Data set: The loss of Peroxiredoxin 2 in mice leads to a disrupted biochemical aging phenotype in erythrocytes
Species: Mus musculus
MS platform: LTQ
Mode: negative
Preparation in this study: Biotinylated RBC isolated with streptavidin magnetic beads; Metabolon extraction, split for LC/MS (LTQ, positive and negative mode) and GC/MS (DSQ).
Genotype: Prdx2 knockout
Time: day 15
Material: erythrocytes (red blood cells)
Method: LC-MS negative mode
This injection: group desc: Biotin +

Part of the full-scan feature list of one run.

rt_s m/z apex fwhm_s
33 530.8 3.3e4 2
33 264.9 2.8e5 3
33 132.1 6.0e4 3
34 339.0 1.6e4 3
34 185.0 3.8e4 3
34 191.0 1.3e4 2
35 122.4 2.1e4 4
36 362.8 2.5e4 2
36 171.1 2.1e4 3
37 195.0 4.2e5 3
37 292.8 2.3e5 3
37 390.6 2.2e5 2
37 488.4 1.5e5 2
37 143.0 1.0e5 3
37 586.5 6.5e4 2
37 684.4 1.9e4 2
37 488.6 1.1e5 4
37 130.1 2.1e4 3
37 585.9 2.0e4 2
37 506.1 1.4e4 2
38 708.8 4.1e4 2
38 207.0 2.9e4 2
38 806.6 1.4e4 2
39 133.0 2.6e5 2
39 611.1 1.1e5 3
39 135.0 9.3e4 4
39 460.6 2.3e4 4
39 197.2 1.6e4 3
39 195.8 9.1e4 2
39 193.8 6.7e4 2
39 462.5 4.7e4 2
39 464.1 4.1e4 2
39 197.9 3.2e4 2
39 302.8 3.0e4 3
39 513.3 2.7e4 2
39 141.0 2.6e4 2
39 514.5 2.4e4 2
39 329.0 1.8e4 2
39 354.3 1.6e4 2
40 515.4 4.6e4 2
40 459.8 3.2e4 4
40 461.9 3.0e4 2
40 517.1 2.9e4 6
40 565.0 2.1e4 6
40 519.4 1.7e4 5
40 99.2 2.0e5 3
40 201.0 3.4e4 2
40 198.9 3.0e4 2
40 214.9 2.9e4 1
40 193.1 2.7e4 2
40 159.0 2.4e4 3
40 111.0 1.6e4 2
40 119.0 1.3e5 2
40 202.8 6.1e4 2
40 121.0 4.9e4 2
40 412.3 3.4e4 5
40 410.6 2.6e4 3
40 234.9 2.2e4 2
40 204.9 2.2e4 2
40 396.7 2.2e4 2
40 216.9 2.0e4 1
40 125.1 2.0e4 4
40 398.5 2.0e4 2
40 109.1 1.7e4 2
40 224.9 1.5e4 3
40 210.9 1.5e4 1
40 179.0 1.3e4 5
41 305.2 1.6e5 2
41 450.6 5.3e4 2
41 250.8 5.0e4 3
41 137.0 3.8e4 2
41 434.6 3.7e4 3
41 612.2 3.4e4 2
41 550.4 3.4e4 3
41 427.9 3.4e4 3
41 655.2 3.3e4 3
41 633.3 2.9e4 2
41 649.2 2.9e4 3
41 432.8 2.7e4 2
41 571.9 2.6e4 3
41 518.7 2.5e4 3
41 487.8 2.4e4 3
41 671.2 2.3e4 3
41 461.6 2.3e4 4
41 634.2 2.3e4 2
41 532.6 2.3e4 2
41 543.6 2.3e4 2
41 440.7 2.2e4 3
41 512.7 2.2e4 6
41 324.8 2.2e4 2
41 604.6 2.2e4 3
41 444.7 2.1e4 2
41 625.3 2.1e4 2
41 400.6 2.0e4 3
41 520.2 1.9e4 2
41 677.4 1.9e4 4
41 220.9 1.9e4 3
41 430.6 1.9e4 3
41 446.6 1.9e4 2
41 670.2 1.9e4 4
41 414.1 1.8e4 2
41 489.8 1.8e4 3
41 529.7 1.8e4 4
41 610.5 1.8e4 3
41 574.3 1.8e4 3
41 586.4 1.7e4 3
41 558.4 1.7e4 2
41 542.3 1.7e4 3
41 503.8 1.7e4 2
41 522.4 1.6e4 3
41 630.5 1.6e4 2
41 486.6 1.6e4 4
41 481.6 1.6e4 3
41 420.7 1.6e4 2
41 647.3 1.6e4 5
41 384.8 1.5e4 5
41 439.8 1.5e4 3
41 416.8 1.5e4 4
41 418.8 1.4e4 5
41 492.7 1.4e4 4
41 340.6 1.4e4 3
41 320.8 1.4e4 5
41 108.2 1.4e4 6
41 415.9 1.4e4 4
41 600.6 1.3e4 5
41 441.8 1.3e4 3
41 145.0 5.5e5 5
41 244.8 2.5e5 4
41 228.8 1.7e5 4
41 260.8 1.0e5 3
41 344.5 9.1e4 2
41 366.6 9.1e4 2
41 350.7 8.6e4 2
41 328.6 8.0e4 3
41 266.8 7.2e4 3
41 129.1 4.6e4 4
41 466.6 4.6e4 3
41 382.6 4.4e4 3
41 450.1 4.3e4 3
41 388.6 4.2e4 2
41 456.4 3.9e4 2
41 282.8 3.8e4 3
41 504.5 3.5e4 3
41 434.1 3.5e4 5
41 360.6 3.4e4 4
41 554.7 3.4e4 4
41 482.5 3.3e4 2
41 334.5 3.2e4 2
41 566.2 3.1e4 2
41 443.9 3.1e4 4
41 428.7 3.0e4 2
41 550.8 2.9e4 3
41 488.5 2.7e4 3
41 404.7 2.6e4 3
41 312.7 2.6e4 3
41 458.6 2.5e4 2
41 549.7 2.4e4 3
41 362.5 2.4e4 3
41 613.2 2.4e4 3
41 640.4 2.3e4 4
41 484.5 2.2e4 4
41 483.4 2.1e4 2
41 494.3 2.1e4 3
41 346.6 2.1e4 4
41 576.6 2.0e4 4
41 567.5 2.0e4 3
41 500.6 2.0e4 4
41 657.1 2.0e4 4
41 650.5 2.0e4 4
41 536.3 1.9e4 4
41 499.4 1.9e4 2
41 419.5 1.9e4 3
41 527.7 1.9e4 3
41 524.5 1.8e4 3
41 662.2 1.7e4 3
41 429.7 1.7e4 4
41 501.7 1.7e4 3
41 495.3 1.7e4 2
41 697.0 1.7e4 4
41 602.5 1.7e4 3
41 825.7 1.6e4 3
41 676.4 1.6e4 3
41 262.9 1.6e4 5
41 617.7 1.6e4 3
41 476.6 1.6e4 4
41 693.0 1.6e4 5
41 538.7 1.6e4 3
41 627.2 1.6e4 3
41 541.8 1.5e4 5
41 648.4 1.5e4 4
41 525.7 1.5e4 3
41 861.3 1.5e4 2
41 568.6 1.4e4 2
41 480.7 1.4e4 2
41 658.0 1.4e4 4
41 608.6 1.4e4 4
41 598.7 1.4e4 5
41 272.9 1.3e4 3
41 607.7 1.3e4 3
41 521.4 1.3e4 5
41 599.8 1.3e4 5
41 507.6 1.3e4 5
42 161.0 3.7e5 5
42 453.6 4.7e4 4
42 472.6 3.8e4 2
42 426.2 3.4e4 3
42 327.9 3.0e4 4
42 553.5 2.7e4 4
42 593.7 2.5e4 3
42 493.7 2.4e4 4
42 468.7 2.3e4 4
42 509.7 2.3e4 4
42 650.0 2.3e4 5
42 427.4 2.2e4 3
42 452.6 2.1e4 5
42 346.9 1.9e4 2
42 659.4 1.9e4 3
42 465.9 1.9e4 3
42 690.5 1.8e4 4
42 516.6 1.8e4 4
42 678.5 1.8e4 5
42 568.3 1.8e4 4
42 349.9 1.7e4 5
42 531.6 1.7e4 3
42 638.6 1.7e4 4
42 635.4 1.6e4 3
42 474.4 1.6e4 2
42 391.0 1.6e4 3
42 700.2 1.6e4 3
42 545.6 1.6e4 5
42 582.0 1.6e4 3
42 522.8 1.6e4 4
42 738.4 1.6e4 3
42 406.8 1.5e4 5
42 507.0 1.5e4 4
42 623.2 1.5e4 3
42 595.9 1.5e4 4
42 665.6 1.4e4 3
42 563.8 1.4e4 3
42 588.5 1.4e4 4
42 431.5 1.4e4 3
42 732.5 1.4e4 3
42 606.8 1.4e4 4
42 694.9 1.4e4 4
42 769.2 1.3e4 3
42 661.4 1.3e4 4
42 438.8 1.3e4 5
42 781.8 1.3e4 5
42 685.6 1.3e4 3
42 212.7 6.2e4 2
42 369.8 5.4e4 3
42 269.1 5.0e4 6
42 469.7 4.8e4 4
42 353.9 3.3e4 4
42 184.3 2.8e4 5
42 475.7 2.7e4 4
42 575.6 2.6e4 4
42 556.6 2.4e4 4
42 811.1 2.2e4 2
42 632.6 2.1e4 3
42 510.8 2.0e4 3
42 323.8 2.0e4 4
42 537.6 2.0e4 3
42 617.2 2.0e4 3
42 598.2 1.9e4 4
42 577.4 1.8e4 3
42 513.7 1.8e4 4
42 653.3 1.7e4 4
42 588.9 1.7e4 3
42 587.6 1.7e4 3
42 676.7 1.7e4 3
42 752.5 1.6e4 4
42 591.7 1.6e4 3
42 716.7 1.6e4 4
42 471.7 1.6e4 5
42 559.5 1.5e4 3
42 498.8 1.5e4 4
42 345.9 1.5e4 5
42 705.5 1.5e4 3
42 746.4 1.5e4 3
42 616.0 1.5e4 4
42 761.8 1.4e4 4
42 793.5 1.4e4 2
42 603.5 1.4e4 4
42 792.2 1.4e4 3
42 673.5 1.4e4 2
42 631.7 1.4e4 3
42 689.5 1.3e4 4
42 590.0 1.3e4 4
43 186.1 1.1e6 3
43 185.3 2.5e5 3
43 232.1 1.7e5 2
43 285.9 1.2e5 4
43 373.0 1.1e5 3
43 229.9 3.9e4 3
43 252.0 3.7e4 4
43 219.1 3.5e4 4
43 231.0 2.8e4 5
43 578.8 2.6e4 4
43 555.7 2.5e4 4
43 578.3 2.5e4 3
43 569.6 2.3e4 4
43 572.7 2.0e4 4
43 744.4 2.0e4 3
43 224.1 2.0e4 4
43 313.8 1.9e4 3
43 485.8 1.9e4 4
43 540.9 1.8e4 4
43 633.8 1.7e4 3
43 331.8 1.7e4 3
43 643.7 1.7e4 5
43 407.8 1.7e4 4
43 254.1 1.6e4 3
43 667.9 1.6e4 4
43 784.3 1.6e4 3
43 721.4 1.6e4 3
43 614.7 1.6e4 3
43 558.8 1.6e4 3
43 720.4 1.5e4 2
43 329.9 1.5e4 3
43 693.7 1.5e4 4
43 167.1 1.5e4 4
43 431.9 1.5e4 4
43 478.9 1.5e4 2
43 634.7 1.4e4 3
43 816.5 1.4e4 4
43 669.2 1.4e4 4
43 802.4 1.3e4 3
43 616.8 1.3e4 5
43 698.9 1.3e4 4
43 629.3 1.3e4 4
43 270.0 1.4e5 4
43 151.0 8.5e4 5
43 411.0 7.9e4 3
43 269.3 6.5e4 4
43 307.8 5.5e4 3
43 268.0 4.8e4 3
43 395.1 4.5e4 3
43 291.9 3.8e4 3
43 372.0 3.5e4 3
43 124.2 3.4e4 3
43 222.1 3.4e4 4
43 491.8 3.0e4 4
43 385.8 2.8e4 4
43 410.0 2.7e4 4
43 391.8 2.7e4 4
43 183.1 2.4e4 3
43 740.6 2.0e4 2
43 475.0 1.9e4 1
43 585.8 1.7e4 4
43 637.6 1.7e4 4
43 591.5 1.7e4 3
43 574.6 1.7e4 2
43 681.0 1.7e4 5
43 655.8 1.6e4 2
43 394.1 1.5e4 4
43 658.4 1.4e4 4
43 375.8 1.4e4 4
43 718.5 1.4e4 5
43 652.9 1.3e4 3
43 594.7 3.5e4 3
43 494.8 2.3e4 4
43 433.0 2.1e4 3
43 659.1 2.1e4 3
43 455.8 1.9e4 3
43 533.0 1.7e4 4
43 437.8 1.5e4 5
43 737.4 1.4e4 2
44 260.2 1.6e4 4
44 105.1 1.7e4 13
45 149.0 2.5e4 9
45 173.2 2.3e4 5
46 355.1 3.8e4 3
46 328.1 3.0e4 3
46 130.1 2.2e4 3
46 306.1 3.9e5 3
46 344.1 3.1e4 3
48 253.1 1.4e4 3
48 346.1 2.2e5 3
49 150.3 1.4e4 7
50 122.3 1.9e4 9
54 288.1 3.1e4 2
66 151.1 3.2e5 3
70 107.0 1.3e5 134
73 229.8 1.4e4 2
74 168.0 7.3e4 2
74 455.0 2.1e4 2
79 661.8 1.1e6 1
84 218.1 4.1e4 2
84 133.2 7.8e5 2
84 194.8 3.6e4 2
84 178.9 2.1e4 2
92 138.1 5.8e4 2
108 435.0 1.8e4 1
113 240.1 2.0e4 2
113 233.8 2.3e4 2
114 172.1 5.3e5 2
114 171.3 4.7e4 2
114 344.9 1.4e4 3
129 625.8 4.0e4 3
